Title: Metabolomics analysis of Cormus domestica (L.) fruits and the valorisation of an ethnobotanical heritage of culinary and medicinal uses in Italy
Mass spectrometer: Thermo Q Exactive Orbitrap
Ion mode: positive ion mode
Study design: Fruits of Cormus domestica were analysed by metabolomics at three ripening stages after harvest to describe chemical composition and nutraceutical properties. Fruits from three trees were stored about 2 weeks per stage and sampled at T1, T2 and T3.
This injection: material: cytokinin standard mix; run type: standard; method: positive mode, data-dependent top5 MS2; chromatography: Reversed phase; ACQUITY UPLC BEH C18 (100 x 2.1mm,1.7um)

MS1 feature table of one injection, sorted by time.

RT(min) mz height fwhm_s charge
9.75 149.0071 5.2e5 46 -
9.75 239.2005 2.2e5 12 -
9.75 197.0104 1.8e5 8 -
9.76 318.2637 1.5e6 2 -
9.76 139.1116 1.4e6 3 -
9.76 310.2375 1.2e6 3 -
9.76 228.2321 9.6e5 3 -
9.76 255.1929 7.0e5 4 -
9.76 121.1011 6.6e5 3 -
9.76 411.0935 5.5e5 8 -
9.76 107.0491 4.3e5 3 -
9.76 104.1068 2.4e5 8 -
9.76 137.0596 2.3e5 10 -
9.77 349.2348 1.5e6 7 1
9.77 247.2266 1.5e6 5 -
9.77 107.0702 1.1e6 4 -
9.77 342.2224 1.0e6 3 -
9.77 379.2451 8.4e5 15 -
9.77 293.1742 7.1e5 4 -
9.77 165.0911 4.4e5 5 -
9.77 243.1354 4.4e5 3 -
9.77 89.0596 3.3e5 10 -
9.77 245.0505 3.2e5 66 -
9.77 201.1483 2.8e5 49 -
9.77 127.0750 2.5e5 6 -
9.77 169.0863 2.5e5 19 -
9.77 236.1131 2.4e5 12 -
9.77 137.0959 2.3e5 33 -
9.77 205.1434 2.3e5 7 -
9.77 94.0650 2.2e5 46 -
9.77 168.9192 2.2e5 43 -
9.77 163.1326 2.1e5 12 -
9.77 236.1676 1.9e5 6 -
9.77 350.8924 1.8e5 6 -
9.79 371.2403 7.0e5 4 -
9.79 115.0386 2.9e5 6 -
9.79 177.0912 2.8e5 24 -
9.79 209.1899 2.7e5 6 -
9.79 141.0544 2.7e5 15 -
9.80 129.0908 2.3e5 62 -
9.80 85.0759 2.1e5 12 -
9.81 325.1774 1.2e6 3 -
9.81 415.2661 3.8e5 5 -
9.83 393.2609 1.1e6 5 1
9.83 143.0702 8.7e5 4 -
9.83 161.0807 6.7e5 3 -
9.83 127.0742 2.2e5 5 -
9.84 130.0555 2.5e5 41 -
9.84 135.0026 2.5e5 7 -
9.84 176.0225 2.3e5 4 -
9.84 156.0419 2.1e5 4 -
9.85 427.3030 6.0e5 8 -
9.85 169.0828 2.3e5 11 -
9.87 113.0960 9.4e5 77 -
9.87 445.3134 7.8e5 4 -
9.87 297.2038 7.5e5 4 -
9.87 116.9903 3.9e5 16 -
9.87 270.2127 3.3e5 4 -
9.87 127.0749 2.2e5 5 -
9.88 395.2767 1.1e6 5 -
9.88 226.1588 1.1e6 3 -
9.88 317.2086 7.5e5 14 -
9.88 489.3394 5.3e5 6 -
9.88 379.1136 3.9e5 3 -
9.89 323.1980 1.2e6 3 -
9.89 441.1884 1.1e6 3 -
9.89 114.0548 2.0e5 13 -
9.91 293.1511 9.2e5 2 -
9.91 361.2347 6.5e5 2 -
9.91 345.2035 3.9e5 4 -
9.92 329.2101 5.1e5 6 -
9.92 305.2087 4.7e5 16 -
9.92 285.1310 1.6e5 9 -
9.94 317.1850 4.4e5 6 -
9.94 167.0675 2.0e5 8 -
9.94 113.0232 1.7e5 8 -
9.95 411.2715 5.0e5 13 -
9.95 297.1671 2.7e5 21 -
9.95 171.9790 2.1e5 12 -
9.96 169.0467 2.6e5 31 -
9.96 133.0294 1.8e5 6 -
9.98 315.2293 1.4e6 3 -
9.98 297.2038 7.7e5 2 -
9.98 149.0061 5.6e5 19 -
9.98 170.9574 2.4e5 17 -
9.98 127.0748 2.2e5 4 -
9.98 249.1461 1.8e5 11 -
9.99 591.2713 1.1e6 5 1
9.99 104.9632 2.1e5 10 -
9.99 335.2192 2.0e5 4 -
9.99 269.1723 1.6e5 11 -
10.00 280.2634 3.3e5 13 -
10.00 303.1929 2.4e5 5 -
10.00 137.0596 2.2e5 4 -
10.00 202.1800 1.9e5 10 -
10.00 247.0120 1.7e5 5 -
10.00 238.9071 1.7e5 8 -
10.02 249.1829 1.2e6 4 -
10.02 279.1929 9.4e5 4 -
10.02 351.2503 9.2e5 21 -
